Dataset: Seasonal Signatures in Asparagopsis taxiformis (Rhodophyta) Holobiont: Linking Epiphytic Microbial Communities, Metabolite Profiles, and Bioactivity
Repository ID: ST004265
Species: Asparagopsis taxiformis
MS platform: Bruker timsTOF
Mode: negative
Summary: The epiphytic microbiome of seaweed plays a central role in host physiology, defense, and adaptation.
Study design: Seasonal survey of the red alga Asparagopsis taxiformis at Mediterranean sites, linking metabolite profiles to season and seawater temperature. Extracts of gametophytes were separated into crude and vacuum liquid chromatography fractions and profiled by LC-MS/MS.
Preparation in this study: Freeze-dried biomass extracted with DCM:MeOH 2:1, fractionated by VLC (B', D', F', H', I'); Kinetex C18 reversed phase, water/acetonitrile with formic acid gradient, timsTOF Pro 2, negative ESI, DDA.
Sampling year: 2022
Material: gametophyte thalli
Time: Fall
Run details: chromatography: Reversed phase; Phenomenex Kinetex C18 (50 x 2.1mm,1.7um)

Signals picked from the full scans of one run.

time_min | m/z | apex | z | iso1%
5.15 | 692.541 | 1.6e3 | - | -
5.15 | 607.790 | 1.6e3 | - | -
5.17 | 140.938 | 4.7e3 | - | -
5.17 | 124.924 | 2.6e3 | - | -
5.17 | 466.678 | 2.1e3 | - | -
5.17 | 464.765 | 1.9e3 | - | -
5.17 | 688.548 | 1.6e3 | - | -
5.19 | 138.940 | 5.1e3 | - | -
5.19 | 335.052 | 3.5e3 | - | -
5.19 | 379.041 | 2.3e3 | - | -
5.19 | 126.922 | 2.2e3 | - | -
5.19 | 350.735 | 2.1e3 | - | -
5.19 | 466.763 | 1.6e3 | - | -
5.19 | 512.669 | 1.6e3 | - | -
5.21 | 348.737 | 5.4e3 | - | -
5.21 | 344.740 | 2.1e3 | - | -
5.21 | 645.620 | 1.7e3 | - | -
5.23 | 514.681 | 3.7e3 | - | -
5.23 | 615.578 | 3.1e3 | - | -
5.23 | 607.585 | 2.8e3 | - | -
5.23 | 512.682 | 1.5e3 | - | -
5.23 | 182.989 | 1.4e3 | - | -
5.25 | 450.584 | 4.1e3 | - | -
5.25 | 518.677 | 4.1e3 | - | -
5.25 | 452.582 | 4.0e3 | - | -
5.25 | 393.113 | 1.8e3 | - | -
5.27 | 240.752 | 5.5e3 | - | -
5.27 | 238.754 | 4.8e3 | - | -
5.27 | 261.060 | 2.5e3 | - | -
5.27 | 236.756 | 1.8e3 | - | -
5.27 | 388.749 | 1.7e3 | - | -
5.27 | 502.578 | 1.7e3 | - | -
5.27 | 242.750 | 1.6e3 | - | -
5.29 | 458.673 | 4.9e3 | - | -
5.29 | 460.671 | 3.8e3 | - | -
5.29 | 456.675 | 3.3e3 | - | -
5.29 | 406.634 | 2.1e3 | - | -
5.31 | 430.759 | 1.9e3 | - | -
5.31 | 584.688 | 1.4e3 | - | -
5.31 | 586.686 | 1.3e3 | - | -
5.33 | 525.679 | 2.2e3 | - | -
5.33 | 432.758 | 1.6e3 | - | -
5.36 | 446.648 | 4.9e3 | - | -
5.36 | 452.641 | 2.5e3 | - | -
5.36 | 221.067 | 2.2e3 | - | -
5.36 | 502.848 | 1.3e3 | - | -
5.38 | 536.548 | 3.3e3 | - | -
5.38 | 562.633 | 1.6e3 | - | -
5.38 | 241.075 | 1.5e3 | - | -
5.40 | 492.661 | 4.8e3 | - | -
5.40 | 332.826 | 4.4e3 | - | -
5.40 | 490.663 | 3.8e3 | - | -
5.40 | 638.598 | 3.6e3 | - | -
5.40 | 636.601 | 3.5e3 | - | -
5.40 | 228.833 | 3.0e3 | - | -
5.40 | 625.515 | 2.9e3 | - | -
5.40 | 542.542 | 2.9e3 | - | -
5.40 | 375.674 | 2.3e3 | - | -
5.40 | 621.520 | 1.9e3 | - | -
5.42 | 440.182 | 3.8e3 | - | -
5.42 | 494.658 | 3.6e3 | - | -
5.42 | 334.824 | 3.5e3 | - | -
5.42 | 498.127 | 3.1e3 | - | -
5.42 | 623.518 | 3.0e3 | - | -
5.42 | 330.829 | 2.9e3 | - | -
5.42 | 371.678 | 2.8e3 | - | -
5.42 | 500.124 | 2.5e3 | - | -
5.42 | 420.675 | 2.0e3 | - | -
5.42 | 226.833 | 1.9e3 | - | -
5.42 | 243.844 | 1.8e3 | - | -
5.44 | 373.676 | 3.8e3 | - | -
5.44 | 504.661 | 3.5e3 | - | -
5.44 | 506.659 | 3.4e3 | - | -
5.44 | 127.003 | 1.9e3 | - | -
5.44 | 309.171 | 1.7e3 | - | -
5.44 | 230.831 | 1.6e3 | - | -
5.47 | 486.710 | 3.2e3 | - | -
5.47 | 510.669 | 3.0e3 | - | -
5.47 | 512.666 | 2.8e3 | - | -
5.47 | 508.669 | 2.7e3 | - | -
5.47 | 438.683 | 2.7e3 | - | -
5.47 | 268.828 | 1.9e3 | - | -
5.49 | 458.673 | 5.3e3 | - | -
5.49 | 462.669 | 5.2e3 | - | -
5.49 | 315.158 | 4.0e3 | - | -
5.49 | 446.755 | 2.9e3 | - | -
5.49 | 448.755 | 2.8e3 | - | -
5.49 | 470.673 | 2.6e3 | - | -
5.49 | 284.734 | 1.7e3 | - | -
5.52 | 558.655 | 4.6e3 | - | -
5.52 | 556.657 | 4.4e3 | - | -
5.52 | 202.051 | 3.3e3 | - | -
5.52 | 592.661 | 2.7e3 | - | -
5.52 | 590.662 | 2.7e3 | - | -
5.52 | 560.654 | 2.0e3 | - | -
5.52 | 554.657 | 1.8e3 | - | -
5.54 | 412.668 | 3.4e3 | - | -
5.54 | 347.125 | 1.6e3 | - | -
5.56 | 546.673 | 1.7e3 | - | -
5.58 | 717.492 | 4.5e3 | - | -
5.58 | 719.490 | 4.1e3 | - | -
5.58 | 439.679 | 3.8e3 | - | -
5.58 | 448.666 | 2.9e3 | - | -
5.58 | 440.680 | 2.8e3 | - | -
5.58 | 441.677 | 2.7e3 | - | -
5.58 | 524.683 | 2.5e3 | - | -
5.58 | 437.681 | 2.5e3 | - | -
5.58 | 566.676 | 2.4e3 | - | -
5.58 | 836.466 | 2.3e3 | - | -
5.58 | 570.674 | 2.2e3 | - | -
5.58 | 675.500 | 2.1e3 | - | -
5.58 | 506.683 | 2.0e3 | - | -
5.58 | 426.748 | 2.0e3 | - | -
5.58 | 426.776 | 2.0e3 | - | -
5.58 | 430.743 | 1.8e3 | - | -
5.58 | 428.774 | 1.7e3 | - | -
5.58 | 721.488 | 1.4e3 | - | -
5.60 | 289.832 | 4.8e3 | - | -
5.60 | 498.649 | 4.8e3 | - | -
5.60 | 291.830 | 4.3e3 | - | -
5.60 | 442.678 | 3.9e3 | - | -
5.60 | 496.653 | 3.7e3 | - | -
5.60 | 568.675 | 3.5e3 | - | -
5.60 | 444.676 | 3.0e3 | - | -
5.60 | 667.507 | 2.6e3 | - | -
5.60 | 650.599 | 2.1e3 | - | -
5.60 | 648.600 | 1.9e3 | - | -
5.60 | 334.726 | 1.9e3 | - | -
5.60 | 838.465 | 1.9e3 | - | -
5.62 | 683.575 | 3.5e3 | - | -
5.62 | 681.578 | 3.5e3 | - | -
5.64 | 580.832 | 2.4e3 | - | -
5.64 | 578.833 | 2.3e3 | - | -
5.67 | 494.633 | 4.7e3 | - | -
5.67 | 544.640 | 4.4e3 | - | -
5.67 | 514.681 | 4.4e3 | - | -
5.67 | 488.622 | 4.3e3 | - | -
5.67 | 721.530 | 4.1e3 | - | -
5.67 | 510.685 | 4.1e3 | - | -
5.67 | 500.644 | 3.9e3 | - | -
5.67 | 596.587 | 3.7e3 | - | -
5.67 | 546.636 | 3.6e3 | - | -
5.67 | 592.592 | 3.5e3 | - | -
5.67 | 496.730 | 3.3e3 | - | -
5.67 | 418.678 | 2.9e3 | - | -
5.67 | 494.732 | 2.3e3 | - | -
5.67 | 598.585 | 2.3e3 | - | -
5.67 | 416.680 | 1.9e3 | - | -
5.67 | 590.597 | 1.9e3 | - | -
5.69 | 442.642 | 5.2e3 | - | -
5.69 | 594.589 | 4.7e3 | - | -
5.69 | 398.670 | 4.0e3 | - | -
5.69 | 484.626 | 3.6e3 | - | -
5.69 | 342.829 | 3.3e3 | - | -
5.69 | 402.666 | 3.2e3 | - | -
5.69 | 502.640 | 2.7e3 | - | -
5.69 | 490.621 | 2.3e3 | - | -
5.69 | 492.632 | 2.1e3 | - | -
5.69 | 578.577 | 2.0e3 | - | -
5.69 | 340.831 | 1.9e3 | - | -
5.69 | 242.831 | 1.6e3 | - | -
5.69 | 548.671 | 1.6e3 | - | -
5.72 | 553.612 | 5.2e3 | - | -
5.72 | 547.618 | 5.0e3 | - | -
5.72 | 668.490 | 3.7e3 | - | -
5.72 | 385.767 | 3.1e3 | - | -
5.72 | 454.743 | 2.9e3 | - | -
5.72 | 307.839 | 2.9e3 | - | -
5.72 | 465.693 | 2.8e3 | - | -
5.72 | 391.762 | 2.7e3 | - | -
5.72 | 597.602 | 2.7e3 | - | -
5.72 | 452.746 | 2.4e3 | - | -
5.72 | 473.686 | 2.0e3 | - | -
5.72 | 576.579 | 2.0e3 | - | -
5.72 | 595.603 | 1.9e3 | - | -
5.72 | 588.597 | 1.4e3 | - | -
5.75 | 660.498 | 3.4e3 | - | -
5.75 | 599.602 | 1.9e3 | - | -
5.77 | 528.678 | 4.1e3 | - | -
5.77 | 526.680 | 3.7e3 | - | -
5.77 | 510.669 | 3.6e3 | - | -
5.77 | 524.633 | 3.4e3 | - | -
5.77 | 456.658 | 3.2e3 | - | -
5.77 | 462.653 | 3.0e3 | - | -
5.77 | 508.672 | 2.9e3 | - | -
5.77 | 638.583 | 2.8e3 | - | -
5.77 | 380.745 | 2.3e3 | - | -
5.77 | 640.581 | 2.2e3 | - | -
5.77 | 332.839 | 1.2e3 | - | -
5.79 | 512.667 | 3.2e3 | - | -
5.79 | 530.677 | 3.1e3 | - | -
5.79 | 636.585 | 2.3e3 | - | -
5.79 | 388.749 | 2.2e3 | - | -
5.79 | 390.747 | 2.1e3 | - | -
5.79 | 580.560 | 1.9e3 | - | -
5.79 | 634.588 | 1.3e3 | - | -
5.81 | 578.561 | 2.8e3 | - | -
5.81 | 431.048 | 2.8e3 | - | -
5.81 | 624.648 | 1.2e3 | - | -
5.83 | 397.819 | 4.9e3 | - | -
5.83 | 464.663 | 4.4e3 | - | -
5.83 | 614.596 | 3.9e3 | - | -
5.83 | 472.654 | 3.3e3 | - | -
5.83 | 616.594 | 3.0e3 | - | -
5.83 | 612.599 | 2.2e3 | - | -
5.83 | 618.593 | 2.0e3 | - | -
5.83 | 594.580 | 2.0e3 | - | -
5.85 | 546.590 | 2.8e3 | - | -
5.85 | 588.567 | 2.3e3 | - | -
5.85 | 586.570 | 2.0e3 | - | -
5.85 | 450.653 | 1.9e3 | - | -
5.85 | 748.436 | 1.7e3 | - | -
5.87 | 572.687 | 3.1e3 | - | -
5.87 | 568.691 | 2.9e3 | - | -
5.87 | 444.659 | 2.4e3 | - | -
5.87 | 576.681 | 2.3e3 | - | -
5.87 | 446.861 | 2.3e3 | - | -
5.87 | 140.978 | 2.2e3 | - | -
5.87 | 578.679 | 1.8e3 | - | -
5.87 | 592.582 | 1.8e3 | - | -
5.87 | 574.582 | 1.4e3 | - | -
5.87 | 398.811 | 1.2e3 | - | -
5.87 | 626.647 | 1.2e3 | - | -
5.88 | 570.689 | 3.9e3 | - | -
5.88 | 608.572 | 3.3e3 | - | -
5.88 | 400.868 | 3.2e3 | - | -
5.88 | 574.684 | 2.3e3 | - | -
5.88 | 100.986 | 2.0e3 | - | -
5.88 | 400.750 | 1.8e3 | - | -
5.88 | 290.848 | 1.7e3 | - | -
5.88 | 244.828 | 1.6e3 | - | -
5.88 | 696.588 | 1.3e3 | - | -
5.91 | 418.760 | 5.5e3 | - | -
5.91 | 420.758 | 4.9e3 | - | -
5.91 | 502.921 | 4.7e3 | - | -
5.91 | 498.924 | 4.6e3 | - | -
5.91 | 512.649 | 4.1e3 | - | -
5.91 | 353.838 | 4.1e3 | - | -
5.91 | 357.834 | 3.9e3 | - | -
5.91 | 582.590 | 3.6e3 | - | -
5.91 | 518.643 | 3.4e3 | - | -
5.91 | 548.586 | 2.8e3 | - | -
5.91 | 274.920 | 2.2e3 | - | -
5.91 | 276.918 | 2.2e3 | - | -
5.91 | 644.605 | 1.6e3 | - | -
5.91 | 550.583 | 1.6e3 | - | -
5.91 | 166.957 | 1.2e3 | - | -
5.93 | 371.815 | 2.5e3 | - | -
5.93 | 646.604 | 2.3e3 | - | -
5.93 | 394.850 | 1.5e3 | - | -
5.95 | 276.937 | 4.9e3 | - | -
5.95 | 604.494 | 4.4e3 | - | -
5.95 | 596.501 | 3.9e3 | - | -
5.95 | 616.678 | 3.0e3 | - | -
5.95 | 552.679 | 2.9e3 | - | -
5.95 | 548.674 | 2.5e3 | - | -
5.95 | 524.683 | 2.4e3 | - | -
5.95 | 618.675 | 2.2e3 | - | -
5.95 | 346.739 | 1.7e3 | - | -
5.95 | 310.878 | 1.6e3 | - | -
5.95 | 142.917 | 1.3e3 | - | -
5.97 | 316.805 | 4.7e3 | - | -
5.97 | 318.802 | 3.8e3 | - | -
5.97 | 140.938 | 2.5e3 | - | -
5.97 | 554.677 | 2.4e3 | - | -
5.97 | 314.807 | 2.3e3 | - | -
5.97 | 550.681 | 2.3e3 | - | -
5.97 | 556.672 | 1.2e3 | - | -
5.99 | 574.600 | 4.8e3 | - | -
5.99 | 138.940 | 3.8e3 | - | -
5.99 | 456.694 | 3.1e3 | - | -
5.99 | 538.618 | 3.0e3 | - | -
5.99 | 438.682 | 3.0e3 | - | -
5.99 | 536.620 | 2.7e3 | - | -
5.99 | 446.674 | 2.7e3 | - | -
5.99 | 540.617 | 1.8e3 | - | -
5.99 | 454.696 | 1.8e3 | - | -
5.99 | 440.861 | 1.6e3 | - | -
5.99 | 534.622 | 1.4e3 | - | -
5.99 | 610.600 | 1.4e3 | - | -
5.99 | 164.899 | 1.4e3 | - | -
6.02 | 668.574 | 5.1e3 | - | -
6.02 | 294.904 | 4.8e3 | - | -
6.02 | 664.578 | 4.7e3 | - | -
6.02 | 576.836 | 4.3e3 | - | -
6.02 | 582.831 | 4.0e3 | - | -
6.02 | 414.764 | 3.4e3 | - | -
6.02 | 462.750 | 2.9e3 | - | -
6.02 | 416.762 | 2.9e3 | - | -
6.02 | 297.831 | 2.6e3 | - | -
6.02 | 626.581 | 2.4e3 | - | -
6.02 | 464.748 | 2.1e3 | - | -
6.02 | 268.828 | 1.8e3 | - | -
6.02 | 662.581 | 1.5e3 | - | -
6.02 | 299.829 | 1.4e3 | - | -
6.04 | 280.828 | 5.5e3 | - | -
6.04 | 124.924 | 4.9e3 | - | -
6.04 | 126.922 | 4.5e3 | - | -
6.04 | 282.826 | 3.1e3 | - | -
6.04 | 730.525 | 2.9e3 | - | -
6.04 | 377.740 | 2.9e3 | - | -
6.04 | 278.830 | 2.8e3 | - | -
6.04 | 712.529 | 2.7e3 | - | -
6.04 | 606.588 | 2.4e3 | - | -
6.04 | 728.525 | 2.3e3 | - | -
6.04 | 732.521 | 2.1e3 | - | -
6.04 | 335.223 | 2.0e3 | - | -
6.04 | 608.588 | 1.8e3 | - | -
6.04 | 628.583 | 1.8e3 | - | -
6.04 | 624.583 | 1.6e3 | - | -
6.06 | 171.139 | 4.7e3 | - | -
6.06 | 239.129 | 3.6e3 | - | -
6.06 | 714.527 | 3.1e3 | - | -
6.06 | 716.526 | 2.5e3 | - | -
6.06 | 704.508 | 1.6e3 | - | -
6.06 | 140.919 | 1.4e3 | - | -
6.09 | 574.541 | 5.0e3 | - | -
6.09 | 576.539 | 4.7e3 | - | -
6.09 | 476.870 | 3.6e3 | - | -
6.09 | 526.745 | 3.4e3 | - | -
6.09 | 572.542 | 3.2e3 | - | -
6.09 | 528.743 | 3.2e3 | - | -
6.09 | 366.722 | 2.6e3 | - | -
6.09 | 706.504 | 2.1e3 | - | -
6.09 | 702.510 | 1.9e3 | - | -
6.09 | 594.674 | 1.3e3 | - | -
6.11 | 418.719 | 5.5e3 | - | -
6.11 | 642.490 | 4.4e3 | - | -
6.11 | 218.931 | 4.0e3 | - | -
6.11 | 502.938 | 3.9e3 | - | -
6.11 | 753.504 | 3.6e3 | - | -
6.11 | 652.481 | 3.4e3 | - | -
6.11 | 394.725 | 3.3e3 | - | -
6.11 | 412.726 | 3.1e3 | - | -
6.11 | 368.718 | 2.9e3 | - | -
6.11 | 751.506 | 2.8e3 | - | -
6.11 | 755.502 | 2.5e3 | - | -
6.11 | 504.936 | 2.0e3 | - | -
6.11 | 530.551 | 1.7e3 | - | -
6.11 | 784.534 | 1.6e3 | - | -
6.13 | 684.503 | 4.4e3 | - | -
6.13 | 682.504 | 3.0e3 | - | -
6.13 | 259.192 | 1.7e3 | - | -
6.16 | 686.500 | 4.8e3 | - | -
6.16 | 566.509 | 3.8e3 | - | -
6.16 | 578.497 | 3.7e3 | - | -
6.16 | 524.667 | 3.6e3 | - | -
6.16 | 688.500 | 3.5e3 | - | -
6.16 | 400.749 | 2.6e3 | - | -
6.16 | 402.747 | 2.2e3 | - | -
6.19 | 698.500 | 4.1e3 | - | -
6.19 | 604.596 | 3.6e3 | - | -
6.19 | 600.600 | 2.9e3 | - | -
6.19 | 178.844 | 2.4e3 | - | -
6.19 | 572.586 | 2.3e3 | - | -
6.19 | 226.874 | 1.6e3 | - | -
6.19 | 332.839 | 1.5e3 | - | -
6.19 | 224.876 | 1.5e3 | - | -
6.19 | 396.812 | 1.2e3 | - | -
6.22 | 250.835 | 5.2e3 | - | -
6.22 | 412.771 | 5.2e3 | - | -
6.22 | 602.598 | 4.9e3 | - | -
6.22 | 530.712 | 4.7e3 | - | -
6.22 | 254.831 | 4.3e3 | - | -
6.22 | 410.773 | 4.3e3 | - | -
6.22 | 440.766 | 3.9e3 | - | -
6.22 | 558.608 | 3.6e3 | - | -
6.22 | 478.682 | 3.5e3 | - | -
6.22 | 380.744 | 3.3e3 | - | -
6.22 | 720.505 | 3.1e3 | - | -
6.22 | 180.842 | 3.0e3 | - | -
6.22 | 718.507 | 2.9e3 | - | -
6.22 | 508.659 | 2.7e3 | - | -
6.22 | 584.845 | 2.5e3 | - | -
6.22 | 506.660 | 2.5e3 | - | -
6.22 | 117.929 | 2.1e3 | - | -
6.22 | 650.600 | 1.9e3 | - | -
6.22 | 716.513 | 1.9e3 | - | -
6.22 | 598.603 | 1.5e3 | - | -
6.25 | 242.830 | 5.1e3 | - | -
6.25 | 206.155 | 4.5e3 | - | -
6.25 | 322.740 | 4.0e3 | - | -
6.25 | 364.732 | 4.0e3 | - | -
6.25 | 490.595 | 3.8e3 | - | -
6.25 | 238.835 | 3.5e3 | - | -
6.25 | 368.727 | 3.1e3 | - | -
6.25 | 244.906 | 1.4e3 | - | -
6.25 | 636.586 | 1.2e3 | - | -
6.28 | 666.478 | 4.4e3 | - | -
6.28 | 292.192 | 4.3e3 | - | -
6.28 | 758.455 | 3.9e3 | - | -
6.28 | 664.479 | 3.4e3 | - | -
6.28 | 668.476 | 3.3e3 | - | -
6.28 | 644.557 | 3.2e3 | - | -
6.28 | 590.598 | 3.1e3 | - | -
6.28 | 642.559 | 2.7e3 | - | -
6.28 | 646.557 | 1.8e3 | - | -
6.28 | 640.561 | 1.4e3 | - | -
6.28 | 248.756 | 1.4e3 | - | -
6.28 | 330.841 | 1.4e3 | - | -
